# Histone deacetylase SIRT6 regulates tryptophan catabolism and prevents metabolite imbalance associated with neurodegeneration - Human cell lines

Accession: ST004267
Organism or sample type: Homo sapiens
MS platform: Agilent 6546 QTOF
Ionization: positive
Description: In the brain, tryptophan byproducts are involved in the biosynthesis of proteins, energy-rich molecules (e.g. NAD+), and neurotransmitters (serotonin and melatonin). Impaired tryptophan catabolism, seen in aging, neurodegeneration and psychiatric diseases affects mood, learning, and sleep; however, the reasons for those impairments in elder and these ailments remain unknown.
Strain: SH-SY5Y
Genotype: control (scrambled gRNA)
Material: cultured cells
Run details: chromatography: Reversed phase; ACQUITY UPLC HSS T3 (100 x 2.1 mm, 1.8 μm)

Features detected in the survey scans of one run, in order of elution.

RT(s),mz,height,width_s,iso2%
463,265.115,1.3e5,6,-
463,260.131,4.4e4,5,-
463,180.102,4.0e4,5,-
463,202.084,3.9e4,5,-
463,495.240,3.6e4,5,-
463,167.012,3.0e4,331,-
464,520.331,5.7e4,5,-
464,267.131,2.9e4,8,-
464,503.305,2.3e4,5,-
464,245.149,1.9e4,9,-
464,287.001,1.9e4,5,-
464,189.081,1.9e4,6,-
466,81.520,1.5e5,167,-
466,274.109,1.3e5,6,-
466,229.104,1.2e5,5,-
466,334.222,8.3e4,5,-
467,481.210,1.2e5,5,-
467,279.170,1.2e5,5,-
467,150.127,4.9e4,6,-
467,209.078,3.2e4,6,-
467,160.043,2.7e4,6,-
467,322.175,2.1e4,5,-
467,503.193,1.8e4,4,-
467,255.112,1.7e4,16,-
468,264.195,4.8e4,5,-
468,251.089,4.4e4,6,-
468,421.150,4.2e4,5,-
468,245.591,4.0e4,5,-
468,609.308,3.6e4,5,-
468,295.128,2.4e4,5,-
468,549.269,2.3e4,5,-
468,458.169,1.9e4,6,-
469,338.167,3.3e4,5,-
469,239.089,3.2e4,6,-
469,316.186,2.2e4,4,-
469,101.060,1.9e4,13,-
469,500.318,1.8e4,5,-
471,569.313,1.1e5,5,-
471,173.164,6.3e4,6,-
471,360.212,4.5e4,6,-
471,564.358,3.9e4,5,-
471,374.227,3.6e4,5,17
471,453.342,3.2e4,5,-
471,296.151,2.9e4,5,-
471,539.267,2.6e4,6,-
471,280.097,2.4e4,11,-
471,298.065,2.3e4,5,-
471,257.086,2.0e4,8,-
471,509.219,1.8e4,8,-
471,547.331,1.7e4,5,-
471,358.196,1.7e4,8,-
472,475.325,9.6e4,5,-
472,191.154,2.2e4,5,-
472,82.026,1.7e4,179,-
473,260.185,7.6e4,6,-
473,518.281,3.8e4,5,-
473,423.497,2.6e4,6,-
473,253.141,2.4e4,11,-
473,316.578,2.3e4,5,-
473,259.151,1.8e4,13,-
473,201.138,1.8e4,5,-
473,307.083,1.7e4,205,-
474,199.094,1.5e5,10,-
474,174.112,1.2e5,5,-
474,196.094,6.2e4,6,-
474,197.078,5.9e4,6,-
474,409.610,4.5e4,5,-
474,323.123,4.2e4,5,-
474,345.105,2.6e4,5,-
476,160.097,7.4e4,5,-
476,613.339,5.7e4,5,-
476,318.164,4.8e4,5,-
477,819.147,1.5e5,9,-
477,819.046,1.5e5,9,-
477,909.939,1.3e5,9,-
477,818.946,1.3e5,9,-
477,744.680,1.2e5,8,-
477,868.366,1.2e5,6,-
477,819.247,1.2e5,9,-
477,279.170,1.2e5,8,-
477,744.862,1.1e5,8,-
477,744.588,1.1e5,8,-
477,744.770,1.1e5,9,-
477,909.828,1.0e5,9,-
477,910.273,8.2e4,8,-
477,818.846,8.1e4,9,-
477,879.357,7.2e4,5,-
477,909.716,6.7e4,9,-
477,744.953,6.6e4,9,-
477,744.497,6.4e4,9,-
477,188.128,5.3e4,6,-
477,745.044,5.0e4,8,-
477,682.706,4.6e4,8,-
477,682.623,4.5e4,8,-
477,682.790,4.3e4,8,-
477,818.745,4.3e4,9,-
477,909.605,3.5e4,9,-
477,819.548,3.3e4,9,-
477,779.518,3.1e4,10,-
477,170.117,2.9e4,6,-
477,744.405,2.9e4,8,-
477,745.134,2.8e4,9,-
477,682.540,2.7e4,8,-
477,910.494,2.6e4,9,-
477,821.144,2.3e4,5,-
477,819.649,2.3e4,8,-
477,821.243,2.0e4,8,-
477,821.444,1.9e4,8,-
477,745.224,1.8e4,6,-
477,912.270,1.7e4,6,-
478,210.110,1.2e5,6,-
478,830.341,7.2e4,11,-
478,575.128,5.8e4,5,-
478,281.096,5.3e4,6,-
478,767.008,4.7e4,14,-
478,251.088,4.4e4,6,-
478,779.609,3.2e4,9,-
478,857.368,3.1e4,9,-
478,952.632,2.9e4,9,-
478,779.427,2.8e4,9,-
478,298.108,2.7e4,8,-
478,857.469,2.7e4,9,-
478,225.109,2.7e4,13,-
478,664.607,2.7e4,13,-
478,905.642,2.5e4,11,-
478,779.700,2.5e4,9,-
478,912.382,2.5e4,8,-
478,857.570,2.5e4,9,-
478,714.643,2.4e4,8,-
478,821.345,2.4e4,6,-
478,714.726,2.3e4,6,-
478,830.550,2.3e4,8,-
478,287.099,2.1e4,5,-
478,128.107,2.1e4,14,-
479,145.133,1.0e5,6,-
479,830.591,1.0e5,13,-
479,830.506,1.0e5,11,-
479,766.853,8.9e4,11,-
479,830.423,8.0e4,14,-
479,766.622,7.9e4,13,-
479,766.931,7.3e4,11,-
479,905.916,7.2e4,11,-
479,906.007,7.1e4,11,-
479,712.079,6.7e4,11,-
479,996.506,6.7e4,11,-
479,996.406,6.5e4,11,-
479,906.098,6.2e4,13,-
479,996.306,5.4e4,13,-
479,906.189,5.3e4,10,-
479,830.841,5.3e4,13,-
479,360.212,5.1e4,5,-
479,803.845,4.7e4,5,-
479,905.733,4.0e4,11,-
479,906.280,3.7e4,13,-
479,767.085,3.7e4,13,-
479,830.924,3.6e4,14,-
479,712.294,3.6e4,13,-
479,766.468,3.5e4,11,-
479,996.205,3.4e4,13,-
479,814.836,2.8e4,5,-
479,664.674,2.7e4,11,-
479,664.540,2.7e4,13,-
479,767.161,2.6e4,11,-
479,857.269,2.6e4,9,-
479,952.519,2.3e4,9,-
479,779.791,2.2e4,8,-
479,952.853,1.9e4,8,-
479,711.792,1.9e4,11,-
479,350.289,1.8e4,5,-
481,602.157,1.1e5,5,-
481,766.699,1.1e5,11,-
481,766.777,9.0e4,13,-
481,805.156,7.7e4,5,-
481,712.007,6.7e4,11,-
481,766.545,6.5e4,11,-
481,905.825,6.0e4,11,-
481,996.607,6.0e4,13,-
481,212.118,5.8e4,5,-
481,711.936,5.8e4,11,-
481,712.221,4.7e4,11,-
481,830.255,3.9e4,13,-
481,827.138,3.3e4,5,-
481,271.115,2.8e4,9,-
481,664.741,2.6e4,13,-
481,906.371,2.6e4,13,-
481,952.404,2.1e4,36,-
481,664.808,1.8e4,13,-
482,260.185,1.2e5,5,-
482,241.109,1.0e5,5,-
482,712.150,6.1e4,13,-
482,267.119,5.3e4,8,-
482,481.210,4.5e4,5,-
482,429.270,4.5e4,5,-
482,711.864,3.7e4,13,-
482,996.106,2.4e4,13,-
482,910.089,2.4e4,16,-
482,996.907,2.2e4,13,-
483,845.154,3.0e4,14,-
483,845.226,2.8e4,13,-
483,845.369,2.7e4,10,-
